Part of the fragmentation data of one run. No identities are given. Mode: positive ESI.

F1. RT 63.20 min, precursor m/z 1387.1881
1338.0358  100;
1250.1204  71;
1264.1694  65;
1354.1222  49;
1266.1062  37;
1282.2047  27;
1176.0591  22;
1249.2216  18;
1263.3501  12;
1162.0839  10

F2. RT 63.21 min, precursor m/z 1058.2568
970.1142  100;
355.0625  98;
371.1255  84;
373.1625  50;
429.0869  50;
445.1486  48;
356.1069  45;
463.2823  44;
340.9624  40;
431.1915  37

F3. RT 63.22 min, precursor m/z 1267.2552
1216.2754  100;
1232.1475  98;
1128.2135  81;
1142.2893  34;
1040.1332  34;
1160.2109  28;
1144.3021  24;
1054.1945  19;
1215.3921  19;
1127.2035  16

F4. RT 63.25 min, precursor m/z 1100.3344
355.1132  100;
429.1679  67;
1037.3264  57;
503.1808  52;
281.0666  27;
1036.5067  23;
341.0378  19;
371.1735  14;
577.2920  11;
1012.0728  10

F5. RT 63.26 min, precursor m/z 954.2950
237.0790  100;
238.0796  25;
239.0755  20;
311.0973  6;
163.0602  4;
223.0636  3;
207.0684  2;
312.0980  2

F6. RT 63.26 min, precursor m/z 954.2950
905.3561  100;
904.6290  22;
237.0858  13;
683.2750  5;
903.7922  4;
238.0650  4;
239.0635  3;
609.3594  2;
311.1137  2;
682.3480  2

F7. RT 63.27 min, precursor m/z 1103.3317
1040.4717  100;
355.1827  85;
1039.8140  69;
357.1574  65;
356.1090  63;
505.1843  52;
429.1285  43;
281.0833  39;
430.0970  36;
503.2144  33

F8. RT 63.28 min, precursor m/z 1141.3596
1054.1622  100;
966.1940  32;
980.1879  15;
1053.1766  15;
892.1301  9;
965.1721  8;
979.2563  5;
891.2925  3

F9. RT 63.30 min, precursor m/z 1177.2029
1143.0901  100;
1041.0264  65;
1129.1699  57;
1161.1938  12;
1145.1851  11;
967.1683  11;
1055.1332  10;
1071.1034  9;
1128.2451  7;
953.0324  7

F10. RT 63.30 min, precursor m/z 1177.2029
1142.0914  100;
1128.0615  59;
1040.1793  51;
1143.9564  14;
966.1307  12;
1054.1786  11;
1039.1915  10;
1160.1210  10;
952.0745  8;
1070.1544  8

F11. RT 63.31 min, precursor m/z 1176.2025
1141.1707  100;
1039.0685  65;
1127.0599  58;
1053.1611  12;
965.0800  12;
1069.0936  11;
1143.1901  10;
951.0865  9;
1159.2622  8;
1141.8258  5

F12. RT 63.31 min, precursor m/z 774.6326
184.0731  100;
185.0768  4;
124.9998  4

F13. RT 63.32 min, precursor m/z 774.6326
184.0406  100;
633.7022  7;
184.8545  3

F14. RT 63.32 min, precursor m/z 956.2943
237.0791  100;
239.0757  49;
238.0797  43;
240.0769  9;
223.0637  5;
163.0604  5;
207.0681  4;
311.0978  3;
241.0718  3;
225.0572  2

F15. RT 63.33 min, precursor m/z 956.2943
907.2637  100;
906.3934  29;
237.0138  9;
239.0152  6;
238.0058  5;
905.1252  4;
685.2470  3;
683.2955  2

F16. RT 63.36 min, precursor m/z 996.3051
445.1144  100;
355.0539  95;
371.0780  95;
429.1144  62;
341.0245  49;
519.1456  23;
266.9698  22;
281.0144  21;
503.2185  19;
324.9330  11

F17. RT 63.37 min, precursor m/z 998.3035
371.1654  100;
445.1059  94;
355.0803  90;
357.0684  58;
447.0792  58;
446.1973  55;
372.0707  55;
429.0981  49;
356.1118  46;
431.0938  43

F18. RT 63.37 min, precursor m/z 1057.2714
355.0691  100;
356.0700  51;
341.0172  41;
281.0504  38;
359.0276  33;
285.0091  32;
149.0444  26;
266.9988  25;
299.0612  24;
342.0176  21

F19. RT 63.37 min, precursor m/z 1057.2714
355.0554  100;
969.0241  90;
371.0958  85;
445.1082  69;
446.1392  53;
372.0575  51;
429.0578  51;
356.0448  50;
340.9676  38;
430.0914  35

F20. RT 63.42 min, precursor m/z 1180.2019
1145.3428  100;
1131.2271  36;
1144.7285  35;
1043.1609  26;
1057.2256  18;
1073.2267  15;
955.1356  14;
1147.2643  10;
1042.0773  8;
1163.3374  6

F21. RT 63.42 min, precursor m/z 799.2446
184.0730  100;
739.5588  18;
146.9816  14;
593.5848  10;
185.0767  9;
740.5626  8;
594.5895  4;
615.5674  3;
265.2723  3;
124.9992  3

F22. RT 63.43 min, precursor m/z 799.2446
739.6960  100;
740.7078  43;
184.0411  15;
738.6927  3;
615.8386  3;
781.8987  2;
185.0588  2

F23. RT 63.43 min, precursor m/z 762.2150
184.0730  100;
149.0446  37;
283.0479  36;
281.0507  30;
343.0150  29;
301.0585  22;
282.0509  21;
221.0842  21;
417.0338  19;
357.0671  19

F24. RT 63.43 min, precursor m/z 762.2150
283.0473  100;
505.1688  91;
507.1459  86;
506.1661  68;
281.0600  66;
431.1252  58;
282.0585  57;
432.1516  33;
284.0348  32;
433.1324  32

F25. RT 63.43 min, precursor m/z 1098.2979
1012.0092  100;
1011.1288  95;
803.2137  73;
877.1473  70;
1081.0852  59;
937.0824  57;
1081.9927  39;
743.0875  39;
923.2916  24;
1090.2563  22

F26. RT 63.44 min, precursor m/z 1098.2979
1010.9364  100;
1079.8837  78;
936.9835  60;
876.9357  42;
897.6863  39;
1062.5503  36;
1063.9519  36;
548.3567  34;
1061.4630  33;
1038.0686  33

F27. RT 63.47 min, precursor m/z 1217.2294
1130.1289  100;
1199.8871  87;
1056.5179  82;
1174.3042  66;
1042.2866  59;
589.6024  56;
1026.1276  48;
967.6313  48;
722.9308  46;
1165.0522  43

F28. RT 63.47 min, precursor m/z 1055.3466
967.0557  100;
893.0453  29;
964.0571  26;
429.0786  20;
503.1261  18;
430.1445  17;
504.1664  16;
355.0254  14;
966.0770  11;
833.1624  10

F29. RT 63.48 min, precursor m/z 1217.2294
1129.2478  100;
1113.4005  31;
967.3379  28;
837.9154  19;
720.8049  16;
878.8090  14;
623.7741  14;
518.4526  13;
1127.3901  13;
622.8669  13

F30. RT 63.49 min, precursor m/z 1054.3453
966.0938  100;
892.0571  28;
429.1012  21;
503.1283  17;
963.1980  14;
965.2220  14;
355.0881  12;
832.1543  10;
281.0063  9;
878.0450  7

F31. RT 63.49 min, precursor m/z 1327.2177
1189.1396  100;
1277.1505  87;
1221.2030  54;
1293.0983  34;
1101.0861  34;
1203.2101  26;
1188.1483  21;
1115.1635  20;
1220.4027  17;
1205.1885  13

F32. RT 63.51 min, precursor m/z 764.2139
283.0482  100;
149.0448  67;
301.0586  64;
343.0157  64;
184.0729  57;
419.0324  57;
284.0489  56;
285.0450  51;
151.0414  50;
345.0126  50

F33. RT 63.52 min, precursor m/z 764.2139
507.1462  100;
283.0355  96;
284.0591  55;
509.1270  54;
508.1650  49;
285.0469  47;
433.1378  45;
506.1491  42;
431.1324  35;
505.1981  34

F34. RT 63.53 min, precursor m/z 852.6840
852.6890  100;
184.0732  31;
185.0769  1;
124.9998  1

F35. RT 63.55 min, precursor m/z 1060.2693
355.0698  100;
356.0694  84;
357.0675  77;
341.0160  61;
281.0523  53;
343.0158  40;
359.0310  39;
358.0673  33;
225.0435  32;
266.9961  31

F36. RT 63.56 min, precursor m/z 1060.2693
357.1098  100;
355.1195  92;
447.2265  91;
373.1335  82;
445.1717  67;
372.1654  61;
356.1050  61;
371.1765  59;
431.1843  57;
430.1689  42

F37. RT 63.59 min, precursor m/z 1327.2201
1188.2543  100;
1220.2009  71;
1276.2498  68;
1292.2087  44;
1100.0812  28;
1114.1256  27;
1202.2496  26;
1187.4642  24;
1275.5790  20;
1204.2251  16

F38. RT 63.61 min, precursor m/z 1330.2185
1279.1322  100;
1191.1246  85;
1223.2268  51;
1295.1072  45;
1205.2903  27;
1103.1432  25;
1117.2158  21;
1190.1151  19;
1222.3307  18;
1204.4899  12

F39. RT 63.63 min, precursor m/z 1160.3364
1112.2451  100;
429.0615  67;
355.1645  42;
1126.3744  39;
430.1073  33;
503.1107  21;
504.1119  20;
281.0113  18;
1072.8418  16;
356.1974  15

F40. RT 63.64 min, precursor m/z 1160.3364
429.1770  100;
1111.3313  92;
355.0962  65;
1125.3630  47;
503.2054  32;
1072.2017  21;
281.1529  20;
371.1360  13;
341.0549  12;
651.1312  10

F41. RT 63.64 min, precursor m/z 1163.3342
1114.1724  100;
430.1425  23;
355.0732  16;
1128.3551  15;
431.4829  12;
356.0522  11;
1097.4249  11;
1127.4596  10;
281.0869  9;
504.1447  9

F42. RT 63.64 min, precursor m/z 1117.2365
622.6470  100;
149.0446  23;
221.0840  21;
496.5426  16;
147.0654  12;
730.9244  12;
460.9476  8;
400.9827  7;
534.9693  6;
670.9544  6

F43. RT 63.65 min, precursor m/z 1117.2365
995.1585  100;
1069.0996  85;
622.7261  84;
1101.1753  58;
1011.1908  35;
994.3791  29;
1083.2979  27;
981.0308  26;
1085.2600  23;
907.2278  20

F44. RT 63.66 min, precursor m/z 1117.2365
994.1964  100;
1068.2029  72;
1100.3008  38;
1010.2255  34;
1082.1882  29;
980.1425  28;
1084.1738  26;
993.2512  23;
906.1616  20;
1099.6161  18

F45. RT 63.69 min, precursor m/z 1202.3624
1115.0828  100;
1091.3712  41;
1041.0454  29;
1061.1069  28;
1057.7144  21;
1113.0360  21;
983.3618  18;
295.0718  17;
771.1888  13;
1129.4028  9

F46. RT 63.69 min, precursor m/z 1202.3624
1114.2723  100;
489.1019  46;
1039.1467  43;
868.9354  42;
681.8481  31;
537.2713  30;
1039.9498  29;
937.0960  28;
1166.5509  28;
634.3735  25

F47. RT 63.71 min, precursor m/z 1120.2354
997.2087  100;
1071.1465  74;
1013.2288  55;
1103.2867  43;
1085.2839  42;
996.4090  34;
624.7839  29;
983.1899  28;
909.2133  20;
1087.2185  20

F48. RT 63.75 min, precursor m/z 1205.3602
1189.3756  100;
889.5955  48;
894.1248  47;
1144.8839  46;
1070.3832  45;
1116.1746  39;
983.0012  39;
586.6813  35;
1131.1464  30;
294.2963  25

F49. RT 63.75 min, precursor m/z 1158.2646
1141.3099  100;
1140.0933  68;
1070.8840  39;
828.9681  28;
953.9509  26;
966.3995  24;
547.3355  24;
937.1663  23;
1101.3318  21;
766.0242  21

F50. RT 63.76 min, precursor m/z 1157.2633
1139.0248  100;
1053.2585  63;
499.5986  46;
1127.6029  40;
877.0647  39;
837.7167  38;
890.7276  37;
995.3529  35;
1097.9679  33;
1022.0273  33

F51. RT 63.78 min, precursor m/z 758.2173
281.0508  100;
341.0173  69;
299.0611  57;
415.0363  53;
149.0447  49;
221.0841  47;
355.0692  44;
359.0280  41;
225.0426  23;
147.0655  21

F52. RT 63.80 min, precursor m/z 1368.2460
821.6133  100;
822.5598  95;
796.5620  42;
548.6119  25;
1368.2568  23;
848.5502  23;
795.6627  21;
1248.7156  18;
1334.4430  18;
1072.7164  18

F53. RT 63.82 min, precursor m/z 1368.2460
821.5394  100;
1368.2440  52;
847.5475  38;
547.6085  33;
1333.2445  22;
795.6200  19;
573.7297  18;
822.6144  16;
848.4283  12;
1279.9806  11

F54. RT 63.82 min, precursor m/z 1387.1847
1337.1224  100;
1248.9652  57;
1353.2593  51;
1265.0317  35;
1263.2323  20;
1323.0474  15;
1235.0769  13;
1281.1818  12;
1160.9487  12;
1352.4559  10

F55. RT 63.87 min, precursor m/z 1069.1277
1053.0372  100;
965.0944  42;
980.9479  17;
1012.6115  6;
907.1478  5;
891.0915  4;
1051.0938  4;
390.1351  4;
893.0164  3;
964.1177  2

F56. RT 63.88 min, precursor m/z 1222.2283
1204.2266  100;
1189.1157  100;
1207.1774  73;
1206.2617  49;
1162.2736  44;
1178.1278  37;
1116.1882  36;
492.3824  32;
1037.9889  31;
521.1866  30

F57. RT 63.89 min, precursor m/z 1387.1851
1336.1222  100;
1248.1278  84;
1352.1895  68;
1264.1298  51;
1262.1716  41;
1322.1444  30;
1335.4650  26;
1234.0952  22;
1280.1505  22;
1351.4863  21

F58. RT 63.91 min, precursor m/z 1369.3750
1336.4397  100;
356.1865  28;
1335.5946  25;
429.2330  23;
503.1801  20;
355.1607  16;
357.2242  10;
431.1728  10;
342.0715  10;
504.2455  8

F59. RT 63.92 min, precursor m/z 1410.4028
1410.3867  100;
1196.2312  26;
1248.3547  25;
1051.0092  23;
1193.1735  22;
1234.1392  14;
1391.1010  13;
373.0917  13;
1350.7373  10;
825.7363  8

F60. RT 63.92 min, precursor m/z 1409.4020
1233.2052  100;
1320.9454  72;
1392.1588  61;
1159.0663  58;
1350.2512  56;
1247.2554  53;
775.7729  52;
1391.0732  45;
1222.1339  30;
1278.2449  23

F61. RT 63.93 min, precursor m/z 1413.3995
1397.3123  100;
1348.2245  63;
1324.9508  41;
1249.2319  39;
1325.5859  29;
1265.3693  27;
1056.1261  26;
1080.6793  24;
1398.6144  23;
1266.6061  18

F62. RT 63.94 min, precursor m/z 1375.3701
467.5652  100;
1246.8678  98;
915.5908  95;
336.1898  93;
1193.5983  92;
289.7222  90;
205.1702  89;
655.6987  88;
1024.6781  85;
1260.6907  80

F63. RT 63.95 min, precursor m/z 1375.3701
1340.4413  100;
1339.6602  34;
431.1293  22;
1338.7014  22

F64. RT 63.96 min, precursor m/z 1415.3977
1268.2654  100;
1399.4073  49;
843.4695  41;
1400.3262  34;
1193.2050  32;
573.5361  20;
1327.0750  19;
1398.3496  16;
993.1355  15;
869.6362  13

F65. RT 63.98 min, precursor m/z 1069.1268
1055.1957  100;
967.1221  42;
1054.4467  16;
983.0934  11;
1053.0070  5;
966.1817  5;
983.8507  4;
950.9768  3;
893.2224  3;
909.2347  3

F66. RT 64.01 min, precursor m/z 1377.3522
1376.5013  100;
1377.4055  68

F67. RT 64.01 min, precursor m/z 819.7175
184.0730  100;
185.0767  22;
186.0774  8;
124.9995  3

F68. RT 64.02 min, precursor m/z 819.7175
183.9850  100;
184.9879  27;
801.8122  13;
185.9905  10;
760.7106  4;
731.0142  4;
597.0640  2

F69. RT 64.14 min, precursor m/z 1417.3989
1276.3278  100;
1401.3209  45;
1350.0671  39;
1292.2649  32;
1188.1732  32;
1402.2775  29;
1400.3003  28;
1275.5184  27;
1262.1837  22;
1187.5123  21

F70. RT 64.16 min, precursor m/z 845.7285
183.9606  100;
184.9665  17;
827.8464  8;
786.6497  5;
185.9745  4;
785.5480  2

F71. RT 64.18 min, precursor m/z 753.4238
379.3710  100;
361.3608  35;
340.0038  22;
736.4117  21;
735.4653  7;
392.3965  3

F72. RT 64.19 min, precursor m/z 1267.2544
1217.3352  100;
1129.2721  42;
1233.3646  33;
1216.6945  30;
1143.2430  8;
1145.3718  8;
1055.3346  8;
951.6941  8;
644.8554  8;
1128.5890  7

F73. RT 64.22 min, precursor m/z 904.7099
184.0162  100;
844.7455  22;
763.7925  21;
817.1516  16;
592.6082  9;
845.7628  8;
683.0272  7;
743.0718  6;
843.6705  5;
887.8859  4

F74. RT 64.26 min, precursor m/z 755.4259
379.3670  100;
381.4625  85;
380.4256  66;
738.5616  46;
361.3664  39;
363.4444  29;
737.9367  23;
342.0464  19;
340.0292  15;
341.0693  11

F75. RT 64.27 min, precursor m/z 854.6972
713.7343  100;
183.9913  71;
712.8337  14;
711.7338  6;
794.7094  4;
184.9663  4;
795.7079  4

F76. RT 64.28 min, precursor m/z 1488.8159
1471.2394  100;
1397.9923  54;
839.7832  41;
1429.5051  39;
1280.7566  39;
1415.1758  30;
876.6355  30;
1457.1188  28;
721.6289  27;
983.9730  26

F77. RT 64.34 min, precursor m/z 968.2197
670.9534  100;
149.0447  100;
221.0840  89;
596.9343  54;
237.0791  46;
147.0654  38;
536.9677  37;
669.9544  35;
668.9550  28;
225.0428  25

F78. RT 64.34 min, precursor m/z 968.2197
935.2243  100;
951.1099  50;
847.1992  15;
934.3425  14;
773.1365  4;
905.3373  3;
846.2952  3;
951.8427  2

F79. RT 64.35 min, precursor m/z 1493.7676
891.6190  100;
873.6455  62;
877.6327  46;
875.6311  42;
617.6292  34;
1475.5646  33;
893.6403  27;
955.0020  27;
1476.5939  26;
1433.9978  25

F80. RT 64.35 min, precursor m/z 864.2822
237.0791  100;
238.0796  27;
239.0755  22;
184.0730  11;
680.6299  8;
311.0974  5;
681.6375  4;
804.6226  4;
313.0952  2;
146.9817  2

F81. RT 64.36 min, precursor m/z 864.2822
237.0819  100;
804.7321  48;
805.7258  32;
238.0647  30;
239.0547  30;
311.1287  11;
684.7682  9;
207.0554  8;
371.1692  8;
355.0764  6

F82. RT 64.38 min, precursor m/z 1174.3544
1087.0811  100;
1086.0862  33;
355.1706  32;
1013.0085  31;
999.1235  31;
953.1070  30;
429.2188  26;
865.0516  23;
430.1523  21;
1157.1981  21

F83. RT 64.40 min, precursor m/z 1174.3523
1086.1362  100;
1156.0996  37;
997.9326  36;
1085.2208  31;
952.1360  27;
1156.9829  21;
355.1254  19;
1111.3815  15;
1115.9104  13;
1012.0901  13

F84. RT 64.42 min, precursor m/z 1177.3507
1089.2670  100;
1127.9908  86;
1142.2258  83;
429.1837  78;
1040.1832  55;
1114.3297  47;
966.1935  45;
1160.2151  44;
1039.1908  41;
1087.0391  40

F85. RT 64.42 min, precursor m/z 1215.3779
1128.0776  100;
1054.3827  34;
1040.1512  27;
1198.1619  14;
1199.2323  11;
937.0387  10;
590.4441  9;
1126.6821  9;
744.1503  7;
1156.2991  7

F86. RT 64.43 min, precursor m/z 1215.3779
1127.0979  100;
1197.2162  31;
1039.1873  23;
1053.3020  23;
1198.1437  21;
1155.2334  10;
1183.4564  9;
1184.4783  6;
898.7520  6;
1157.6576  4

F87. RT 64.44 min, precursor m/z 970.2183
937.2069  100;
953.1849  55;
936.5616  22;
849.1985  14;
952.2444  7;
848.2341  4;
775.1971  3;
847.3190  3

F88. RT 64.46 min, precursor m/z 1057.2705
935.2213  100;
951.2477  50;
934.2433  18;
950.3683  13;
1022.5891  6;
847.2932  6;
933.3378  6;
1041.0183  5;
1039.9026  5;
949.1938  4

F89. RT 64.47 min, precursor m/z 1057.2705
934.2734  100;
950.1227  61;
933.3244  24;
969.0197  13;
1040.1532  6;
846.3055  5;
948.7341  4;
1008.2367  4;
1021.4915  3;
431.3864  3

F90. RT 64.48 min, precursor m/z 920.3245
237.0791  100;
184.0731  18;
223.0636  13;
311.0975  8;
163.0603  5;
355.0695  4;
225.0426  4;
281.0507  4;
207.0318  2;
221.0842  2

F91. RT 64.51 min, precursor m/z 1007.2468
919.0532  100;
845.1080  72;
496.5675  66;
511.6651  52;
497.5344  48;
989.8143  34;
988.9103  28;
831.0954  27;
431.3839  25;
825.7869  23

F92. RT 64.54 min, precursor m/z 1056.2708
933.1880  100;
949.1342  62;
968.1054  17;
932.3162  14;
845.1613  10;
1039.1617  9;
967.1287  5;
1023.2623  5;
947.7459  5;
894.0195  4

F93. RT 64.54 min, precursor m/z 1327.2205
1278.1550  100;
1294.1388  61;
1190.0649  29;
1277.2816  24;
1204.2100  11;
1189.4313  11;
1221.4518  9;
1222.1541  9;
1115.9675  8;
1206.1569  8

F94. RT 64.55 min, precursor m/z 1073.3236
371.1150  100;
355.0674  95;
356.0658  88;
447.1570  81;
446.1460  77;
445.1543  76;
372.1068  72;
357.0672  67;
341.0524  61;
373.1013  58

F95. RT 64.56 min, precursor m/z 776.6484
184.0063  100;
591.6332  6;
392.3215  5;
185.0149  3;
635.6985  3;
758.7725  2

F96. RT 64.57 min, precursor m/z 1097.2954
1079.1863  100;
1080.1232  73;
1037.3002  29;
1009.2234  25;
490.3968  25;
1038.0809  21;
903.7007  15;
905.2106  15;
1052.0844  14;
813.2369  14

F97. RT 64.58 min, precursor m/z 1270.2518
1235.2889  100;
1219.2905  80;
1218.6274  25;
1131.2681  22;
1145.2269  19;
1234.3087  19;
1163.2399  16;
1043.1248  11;
1130.4646  11;
1147.2914  10

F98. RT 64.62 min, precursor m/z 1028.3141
237.0791  100;
238.0795  24;
239.0756  17;
311.0978  6;
163.0604  4;
223.0639  4;
207.0685  3;
313.0945  3;
312.0979  2;
281.0492  2

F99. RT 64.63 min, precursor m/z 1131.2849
355.0693  100;
341.0172  55;
281.0508  52;
285.0091  46;
356.0698  43;
359.0279  33;
357.0671  33;
266.9987  32;
299.0612  25;
149.0447  21

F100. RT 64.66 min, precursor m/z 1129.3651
355.1005  100;
1038.2578  56;
356.0557  55;
504.1624  47;
429.1647  47;
430.1656  39;
503.0820  38;
1037.4446  29;
281.0071  25;
1041.1835  13

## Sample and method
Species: Homo sapiens
Instrument: LTQ Orbitrap Velos
Study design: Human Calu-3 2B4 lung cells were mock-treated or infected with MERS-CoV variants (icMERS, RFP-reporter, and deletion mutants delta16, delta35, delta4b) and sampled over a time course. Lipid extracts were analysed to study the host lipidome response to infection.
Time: 24 hours
Treatment: mock infection
Material: Calu-3 2B4 cells
Method: lipidomics, positive mode
Study: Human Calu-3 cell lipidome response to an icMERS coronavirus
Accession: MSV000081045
